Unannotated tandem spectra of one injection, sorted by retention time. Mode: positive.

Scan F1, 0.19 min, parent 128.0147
128.017 = 100; 125.028 = 7; 111.005 = 17; 110.057 = 5; 110.005 = 30
104.997 = 10; 102.963 = 11; 101.014 = 7; 99.077 = 7; 96.985 = 9
86.986 = 8

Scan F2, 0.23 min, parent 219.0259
219.026 = 100; 209.060 = 12; 208.043 = 9; 201.084 = 18; 200.104 = 11
200.047 = 26; 191.071 = 13; 185.039 = 7; 180.079 = 9; 177.031 = 7
173.089 = 11; 173.024 = 12; 156.033 = 7; 147.085 = 8; 142.045 = 7
132.100 = 8; 126.951 = 7; 102.052 = 7

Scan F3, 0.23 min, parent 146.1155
146.116 = 100; 137.077 = 2; 130.081 = 3; 130.047 = 6; 129.127 = 1
129.105 = 2; 128.104 = 13; 128.060 = 1; 127.037 = 2; 117.995 = 1
102.050 = 2; 99.040 = 1; 97.025 = 2; 87.094 = 1; 87.039 = 11
86.091 = 4; 85.026 = 1; 84.077 = 1

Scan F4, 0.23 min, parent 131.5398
129.101 = 6; 128.995 = 5; 128.023 = 12; 122.021 = 9; 120.030 = 10
119.016 = 9; 116.067 = 6; 115.083 = 9; 115.046 = 4; 114.088 = 100
113.020 = 7; 98.054 = 13; 90.050 = 19; 88.007 = 9; 86.089 = 11
85.078 = 6; 85.026 = 9; 84.038 = 4

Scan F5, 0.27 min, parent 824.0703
700.050 = 4; 675.787 = 4; 645.018 = 14; 644.011 = 79; 643.922 = 5
584.500 = 5; 442.887 = 5; 205.053 = 8; 204.053 = 7; 203.054 = 100

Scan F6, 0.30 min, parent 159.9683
157.044 = 31; 149.045 = 38; 146.957 = 26; 146.036 = 35; 141.956 = 100
131.968 = 39; 128.950 = 36; 123.968 = 22; 117.942 = 29; 100.939 = 32
90.945 = 32; 86.101 = 51

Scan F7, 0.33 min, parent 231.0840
231.085 = 100; 221.115 = 10; 213.013 = 5; 208.991 = 5; 204.015 = 6
193.075 = 10; 170.997 = 10; 160.973 = 7; 157.049 = 13; 140.066 = 6

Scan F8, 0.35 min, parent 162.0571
162.055 = 100; 145.028 = 16; 133.102 = 5; 120.056 = 10; 120.007 = 15
116.049 = 32; 93.000 = 7; 75.040 = 5

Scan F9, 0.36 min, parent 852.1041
841.926 = 8; 820.873 = 7; 685.050 = 6; 680.440 = 6; 672.983 = 6
644.995 = 6; 644.013 = 100; 584.877 = 6; 568.866 = 8; 547.014 = 6
526.068 = 5; 447.999 = 6; 443.101 = 5; 417.068 = 5; 233.079 = 13
231.138 = 7; 231.117 = 6; 231.083 = 52

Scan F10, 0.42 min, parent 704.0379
645.020 = 18; 644.014 = 100; 623.034 = 4; 475.982 = 4; 267.943 = 4
83.017 = 5

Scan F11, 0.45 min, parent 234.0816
234.085 = 100; 230.053 = 33; 211.943 = 39; 209.942 = 30; 205.066 = 43
179.014 = 39; 160.023 = 48; 131.049 = 49; 106.136 = 25; 105.033 = 72
84.077 = 48

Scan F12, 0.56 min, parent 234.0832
234.080 = 100; 225.029 = 67; 215.087 = 83; 215.006 = 83; 211.937 = 58
210.009 = 53; 173.946 = 72

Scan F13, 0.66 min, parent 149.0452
130.089 = 73; 105.031 = 100; 91.069 = 46; 89.937 = 35

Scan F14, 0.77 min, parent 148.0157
130.005 = 100; 105.028 = 94; 97.003 = 53

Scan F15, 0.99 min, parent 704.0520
645.022 = 14; 644.009 = 100

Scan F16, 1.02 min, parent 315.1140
301.937 = 7; 299.087 = 4; 291.899 = 10; 273.896 = 4; 271.012 = 5
260.040 = 4; 255.126 = 5; 240.069 = 5; 230.983 = 4; 212.970 = 6
212.113 = 10; 199.941 = 5; 162.999 = 5; 158.091 = 5; 151.062 = 5
150.061 = 23; 149.058 = 100; 106.029 = 5

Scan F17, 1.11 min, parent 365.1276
335.927 = 31; 311.198 = 44; 252.094 = 40; 243.096 = 100; 224.060 = 73

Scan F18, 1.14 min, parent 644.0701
641.187 = 86; 641.005 = 76; 602.022 = 84; 583.784 = 54; 483.770 = 57
427.036 = 95; 377.015 = 57; 374.994 = 54; 337.108 = 49; 289.982 = 70
281.872 = 100

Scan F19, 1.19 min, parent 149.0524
135.039 = 12; 105.030 = 100; 97.002 = 12

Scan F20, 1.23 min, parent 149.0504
131.088 = 81; 130.051 = 47; 130.003 = 64; 105.029 = 100

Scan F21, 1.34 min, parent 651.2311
612.753 = 7; 593.119 = 4; 574.349 = 8; 564.715 = 6; 558.322 = 8
553.937 = 5; 530.900 = 6; 530.327 = 12; 496.800 = 4; 493.782 = 7
454.963 = 6; 424.982 = 4; 338.101 = 21; 337.106 = 100; 316.935 = 8
241.179 = 5

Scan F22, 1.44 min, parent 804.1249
745.729 = 6; 704.788 = 8; 679.204 = 7; 657.716 = 9; 644.004 = 36
629.730 = 9; 607.712 = 6; 604.845 = 6; 576.635 = 7; 504.776 = 7
476.876 = 7; 467.036 = 8; 464.454 = 11; 447.480 = 7; 408.044 = 9
184.104 = 12; 183.096 = 100; 181.074 = 7

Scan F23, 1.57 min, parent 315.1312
296.895 = 6; 150.061 = 20; 149.058 = 100; 105.033 = 21

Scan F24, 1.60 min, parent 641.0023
604.565 = 85; 581.979 = 49; 567.748 = 61; 560.080 = 41; 549.004 = 41
538.979 = 68; 527.408 = 46; 521.424 = 49; 508.838 = 83; 507.838 = 100
505.253 = 59; 501.025 = 59; 497.830 = 49; 479.948 = 44; 446.844 = 63
274.950 = 54; 149.056 = 83

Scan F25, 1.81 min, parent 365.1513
359.245 = 71; 340.222 = 67; 294.967 = 92; 294.920 = 96; 248.935 = 88
197.086 = 67; 173.116 = 100

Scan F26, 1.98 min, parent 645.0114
645.018 = 100; 643.236 = 24; 627.130 = 26; 623.038 = 30; 601.891 = 30
556.251 = 50; 540.879 = 23; 535.941 = 35; 512.219 = 24; 508.547 = 44
457.866 = 27; 452.002 = 33; 449.408 = 24; 446.447 = 42; 414.956 = 22
406.842 = 30; 337.108 = 80; 191.959 = 45

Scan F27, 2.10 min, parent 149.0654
132.000 = 45; 130.084 = 35; 122.012 = 76; 105.031 = 100; 93.955 = 35

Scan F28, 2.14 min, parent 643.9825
640.998 = 76; 627.528 = 90; 603.018 = 90; 602.041 = 79; 588.383 = 83
584.021 = 83; 581.049 = 72; 562.018 = 79; 549.057 = 90; 531.811 = 79
514.615 = 79; 473.040 = 86; 443.060 = 100; 409.036 = 76; 406.023 = 90
319.974 = 100; 304.991 = 79; 190.998 = 76

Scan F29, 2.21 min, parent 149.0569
149.057 = 100; 138.043 = 4; 105.028 = 14; 96.987 = 4

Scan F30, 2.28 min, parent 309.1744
309.174 = 100; 307.156 = 9; 299.031 = 7; 298.132 = 7; 297.094 = 8
293.098 = 7; 269.054 = 7; 261.030 = 10; 253.080 = 12; 222.115 = 10
202.798 = 10; 191.024 = 8; 173.081 = 11; 153.051 = 14; 116.071 = 9
115.038 = 8; 113.069 = 8; 86.088 = 9

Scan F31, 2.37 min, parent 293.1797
293.179 = 100; 291.168 = 2; 291.119 = 2; 284.177 = 5; 264.167 = 3
255.096 = 4; 250.163 = 2; 239.153 = 2; 234.132 = 2; 228.119 = 2
219.065 = 3; 214.988 = 2; 214.119 = 9; 196.085 = 2; 177.057 = 2
161.057 = 3; 131.136 = 2; 114.100 = 6

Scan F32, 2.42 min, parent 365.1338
365.136 = 100; 363.225 = 10; 362.739 = 10; 351.143 = 12; 345.226 = 5
345.006 = 9; 339.972 = 8; 336.974 = 5; 325.188 = 5; 324.960 = 6
321.006 = 5; 312.879 = 6; 308.155 = 5; 245.052 = 5; 207.116 = 6
132.078 = 5; 115.074 = 5; 86.003 = 5

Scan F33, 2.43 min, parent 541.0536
529.196 = 5; 501.746 = 6; 495.272 = 6; 451.022 = 5; 442.913 = 5
440.960 = 5; 412.964 = 6; 390.698 = 5; 341.185 = 4; 314.988 = 4
298.157 = 4; 274.033 = 5; 272.215 = 6; 272.048 = 11; 271.032 = 100
268.167 = 6; 263.875 = 4; 156.007 = 22

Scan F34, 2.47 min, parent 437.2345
421.152 = 41; 409.005 = 35; 402.878 = 67; 394.288 = 44; 391.155 = 33
390.164 = 41; 385.128 = 44; 380.066 = 41; 378.879 = 100; 372.873 = 33
359.994 = 35; 323.001 = 39; 321.013 = 39; 272.191 = 52; 253.068 = 50
248.052 = 33; 245.174 = 31; 201.004 = 52

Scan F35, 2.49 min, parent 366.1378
366.142 = 100; 360.984 = 11; 323.049 = 13; 322.151 = 15; 305.099 = 13
293.958 = 16; 291.030 = 14; 282.035 = 11; 233.099 = 12; 191.026 = 20
169.098 = 14; 162.071 = 12; 150.967 = 12

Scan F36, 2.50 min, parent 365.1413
365.140 = 100; 362.752 = 3; 360.843 = 3; 353.337 = 3; 341.191 = 4
303.017 = 4; 267.050 = 3; 264.119 = 3; 260.142 = 3; 256.060 = 4
244.111 = 2; 237.045 = 2; 223.010 = 3; 190.052 = 3; 158.075 = 3

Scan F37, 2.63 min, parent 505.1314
505.132 = 100; 478.924 = 6; 474.968 = 5; 455.105 = 5; 452.836 = 6
432.844 = 5; 431.140 = 5; 407.045 = 5; 401.017 = 5; 358.875 = 5
342.112 = 5; 235.056 = 5; 210.149 = 5; 198.980 = 5; 194.066 = 7
167.106 = 5; 89.059 = 5; 87.044 = 5

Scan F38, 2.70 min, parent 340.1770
338.108 = 100; 311.180 = 6; 304.166 = 12; 294.999 = 6; 276.964 = 7
270.126 = 6; 259.011 = 6; 247.130 = 6; 237.889 = 7; 233.036 = 8
163.073 = 25; 147.062 = 7; 140.961 = 5; 128.053 = 6

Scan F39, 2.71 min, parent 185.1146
185.115 = 100; 181.950 = 7; 181.012 = 9; 174.968 = 7; 172.967 = 8
164.120 = 8; 163.112 = 20; 163.004 = 21; 161.963 = 5; 143.973 = 7
141.054 = 9; 139.981 = 7; 139.106 = 7; 128.950 = 5; 101.945 = 9
84.955 = 7

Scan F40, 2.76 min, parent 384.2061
384.203 = 100; 382.695 = 6; 381.695 = 5; 381.226 = 6; 379.118 = 6
365.098 = 5; 363.936 = 5; 342.024 = 8; 331.717 = 6; 325.964 = 5
323.162 = 5; 286.141 = 5; 193.054 = 5; 188.097 = 6; 181.084 = 6
167.015 = 6; 159.060 = 4; 158.889 = 4

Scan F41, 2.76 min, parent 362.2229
350.018 = 29; 348.009 = 19; 334.127 = 15; 313.216 = 19; 313.088 = 16
310.012 = 26; 308.988 = 20; 265.061 = 21; 243.099 = 34; 232.164 = 18
199.129 = 30; 167.189 = 14; 163.076 = 35; 159.064 = 19; 133.085 = 100
107.069 = 20; 102.063 = 20; 89.055 = 30

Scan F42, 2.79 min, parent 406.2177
406.217 = 100; 403.711 = 8; 396.246 = 6; 380.932 = 6; 365.011 = 6
343.676 = 6; 337.124 = 7; 321.942 = 5; 318.866 = 8; 287.035 = 6
284.040 = 6; 282.085 = 6; 274.115 = 5; 273.106 = 6; 207.035 = 6
188.096 = 5; 166.093 = 18; 149.048 = 6

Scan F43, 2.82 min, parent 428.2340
428.232 = 100; 425.725 = 11; 425.227 = 7; 419.505 = 11; 417.753 = 6
409.475 = 7; 408.686 = 8; 382.360 = 9; 354.986 = 6; 316.192 = 6
260.852 = 7; 254.142 = 11; 236.987 = 6; 234.062 = 7; 197.172 = 6
166.087 = 7; 164.077 = 7; 124.073 = 7

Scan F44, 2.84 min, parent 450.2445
450.244 = 100; 447.729 = 5; 447.225 = 4; 439.252 = 4; 430.282 = 4
415.114 = 4; 409.026 = 4; 407.054 = 11; 394.727 = 5; 372.114 = 5
361.062 = 4; 337.108 = 8; 300.986 = 4; 232.102 = 5; 210.118 = 4
149.023 = 5; 133.083 = 7; 105.029 = 4

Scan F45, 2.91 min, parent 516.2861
516.281 = 100; 514.302 = 9; 488.655 = 8; 488.031 = 7; 472.504 = 9
461.109 = 8; 440.987 = 8; 416.772 = 6; 366.987 = 6; 337.093 = 10
334.936 = 8; 233.081 = 12; 232.138 = 6; 221.138 = 6; 173.072 = 7
167.055 = 7; 133.082 = 11; 103.071 = 7

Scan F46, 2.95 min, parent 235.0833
235.084 = 93; 233.080 = 100; 217.029 = 18; 216.928 = 12; 209.932 = 12
203.079 = 8; 179.003 = 7; 178.048 = 10; 168.923 = 13; 160.985 = 11

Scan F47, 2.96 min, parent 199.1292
199.132 = 100; 188.961 = 9; 176.974 = 6; 174.972 = 6; 172.975 = 6
169.141 = 5; 165.168 = 7; 151.963 = 7; 146.030 = 10; 139.098 = 8
124.988 = 7; 106.989 = 9; 105.030 = 6; 91.047 = 6

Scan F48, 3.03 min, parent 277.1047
277.107 = 100; 275.271 = 5; 268.045 = 8; 254.956 = 5; 252.957 = 9
218.934 = 6; 214.975 = 7; 213.926 = 14; 209.091 = 5; 209.042 = 7
198.974 = 7; 190.955 = 8; 141.088 = 7; 138.050 = 8

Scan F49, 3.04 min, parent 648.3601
648.361 = 28; 644.998 = 15; 588.875 = 8; 498.253 = 6; 478.916 = 6
443.173 = 6; 440.434 = 8; 429.998 = 9; 417.038 = 7; 365.124 = 7
338.109 = 11; 337.104 = 100; 337.060 = 12; 265.156 = 7; 221.138 = 14
155.093 = 9; 89.040 = 10; 87.043 = 8

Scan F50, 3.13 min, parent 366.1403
366.139 = 100; 364.261 = 10; 350.041 = 10; 346.016 = 10; 335.993 = 29
316.962 = 7; 315.909 = 15; 301.224 = 16; 283.053 = 8; 280.893 = 15
245.111 = 11; 244.938 = 11; 244.107 = 7; 243.102 = 27; 182.092 = 14
148.901 = 10; 148.882 = 10; 117.089 = 8

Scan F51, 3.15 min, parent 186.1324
186.133 = 9; 181.950 = 22; 181.124 = 34; 179.970 = 8; 167.090 = 6
163.114 = 100; 163.001 = 6; 162.100 = 7; 161.942 = 6; 145.100 = 8
145.047 = 6; 135.006 = 7; 127.091 = 9; 119.044 = 6; 105.930 = 6
105.030 = 6; 93.031 = 6; 79.015 = 6

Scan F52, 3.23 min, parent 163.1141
163.117 = 100; 151.067 = 37; 145.100 = 60; 139.975 = 26; 137.053 = 54
128.043 = 23; 95.005 = 41; 84.955 = 32

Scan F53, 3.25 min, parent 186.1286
186.131 = 19; 181.124 = 32; 165.110 = 10; 164.113 = 19; 163.162 = 5
163.112 = 100; 162.990 = 7; 145.100 = 13; 140.999 = 6; 127.088 = 13
127.042 = 6; 99.047 = 9; 93.037 = 10

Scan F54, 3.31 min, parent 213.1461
213.143 = 100; 198.151 = 5; 191.956 = 4; 180.040 = 3; 174.999 = 6
170.942 = 5; 152.929 = 6; 150.062 = 11; 149.937 = 5; 84.956 = 5

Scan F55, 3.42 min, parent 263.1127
263.114 = 47; 261.110 = 100; 241.116 = 8; 238.033 = 6; 237.944 = 5
233.182 = 6; 172.991 = 6; 146.020 = 5; 144.989 = 6; 99.076 = 7

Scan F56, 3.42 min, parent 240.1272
164.077 = 12; 163.073 = 100; 123.044 = 9; 117.090 = 9; 105.031 = 28

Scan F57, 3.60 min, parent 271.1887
271.187 = 100; 268.969 = 7; 268.103 = 7; 233.997 = 8; 220.906 = 7
213.981 = 6; 204.057 = 9; 199.108 = 10; 186.955 = 7; 159.125 = 6
159.058 = 9; 159.018 = 20; 128.980 = 7; 123.038 = 11

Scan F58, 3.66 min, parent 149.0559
149.058 = 100; 133.008 = 5; 125.014 = 7; 105.030 = 12

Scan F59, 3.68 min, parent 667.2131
541.168 = 8; 522.995 = 6; 505.748 = 6; 505.118 = 7; 496.868 = 6
469.427 = 6; 438.964 = 8; 392.989 = 8; 365.142 = 5; 354.092 = 7
353.100 = 100; 339.225 = 5; 337.103 = 61; 316.951 = 6; 315.167 = 6
260.194 = 6; 207.018 = 6; 146.094 = 6

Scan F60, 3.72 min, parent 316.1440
264.982 = 4; 258.074 = 4; 255.130 = 4; 254.933 = 5; 248.974 = 7
180.099 = 24; 170.975 = 4; 160.015 = 5; 151.064 = 8; 150.061 = 22
149.058 = 100; 105.031 = 5

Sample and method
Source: Homo sapiens
Acquired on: maXis
Material: feces
Clinical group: healthy
Dataset: DrugMetabolism
Tags: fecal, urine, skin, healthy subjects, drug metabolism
